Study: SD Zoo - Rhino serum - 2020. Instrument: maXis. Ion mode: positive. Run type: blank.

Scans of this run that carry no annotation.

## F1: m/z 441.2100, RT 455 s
179.0668:100 123.0408:50 237.1177:47 251.1235:46 235.1329:41 223.0935:39 124.0507:37 195.0999:35 253.1437:33 109.1044:31 183.0676:31 279.1218:30 311.1510:29 439.2241:29

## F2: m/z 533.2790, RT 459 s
533.2792:100 531.3861:10 433.1553:3 179.1069:2 197.0808:1 211.0931:1 477.2225:1 123.0404:1 295.1512:1

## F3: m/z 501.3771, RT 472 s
501.3765:100 123.0445:4 237.1102:3 181.0826:3 498.3190:2 223.1023:2 139.0787:2 305.1555:2 121.0630:2 197.0794:2 283.1202:1

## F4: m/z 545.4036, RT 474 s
545.4060:100 123.0384:16 235.1330:7 169.0928:6 139.0340:5

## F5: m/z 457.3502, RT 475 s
457.3512:100 237.1109:6 123.0786:5 369.1859:4 181.0822:4 329.1620:4 343.2196:4 123.0449:4 267.1192:4 193.0849:3 136.0461:3

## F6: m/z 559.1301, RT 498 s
559.1306:100 123.0424:12 311.1406:7 195.0974:7 137.0568:6 177.0876:6 181.0797:5 197.0788:5 237.1102:5 193.0829:4 499.3730:4 297.1218:4 357.0694:4

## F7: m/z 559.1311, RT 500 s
559.1306:100 237.1140:13 123.0420:12 181.0825:10 197.0751:9 357.0664:9 209.0825:9 137.0560:7 139.0764:7 557.3622:7 195.0995:6 428.2054:6 301.2150:5 311.1515:5 225.0727:5 253.1067:5 193.0835:5

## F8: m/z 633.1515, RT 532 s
633.1512:100 123.0427:7 357.0658:6 181.0828:5 197.0805:5 251.1320:4 355.0736:4 287.0079:4 195.1020:4 295.1511:4 356.0683:3 312.1518:3 374.0961:3 223.0636:3 179.0671:3 369.1754:3 224.0646:3 183.0624:3 226.0457:3 237.1087:3 631.4683:3 349.1987:2

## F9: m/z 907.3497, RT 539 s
907.3522:100 209.0762:5 211.0976:4 255.1208:3 283.1181:3 207.1006:3 244.8403:3 123.0424:3

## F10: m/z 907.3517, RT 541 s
907.3514:100 123.0400:2 184.8954:1 515.1964:1 887.3643:1 808.3124:1

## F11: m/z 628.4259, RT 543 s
291.0916:100 292.0962:24 279.0883:22 181.0824:14 237.1091:14 227.1269:13 123.0386:12 625.0315:12 355.0696:11 137.0589:10 337.1595:10 197.0814:10 193.0866:9 209.0822:9 325.1652:8 195.1011:7 253.1423:7 311.1465:7 235.1265:7 163.0736:7 221.1159:7 293.0909:6

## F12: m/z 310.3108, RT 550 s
251.1241:100 97.1013:80 181.0840:80 237.1042:80 121.0989:64 253.1428:63 179.0695:61 123.0801:58 139.1106:50 218.8722:46 207.1060:44 102.0910:41 69.0709:41 123.0445:40 130.1238:37 111.0815:35 149.1337:35
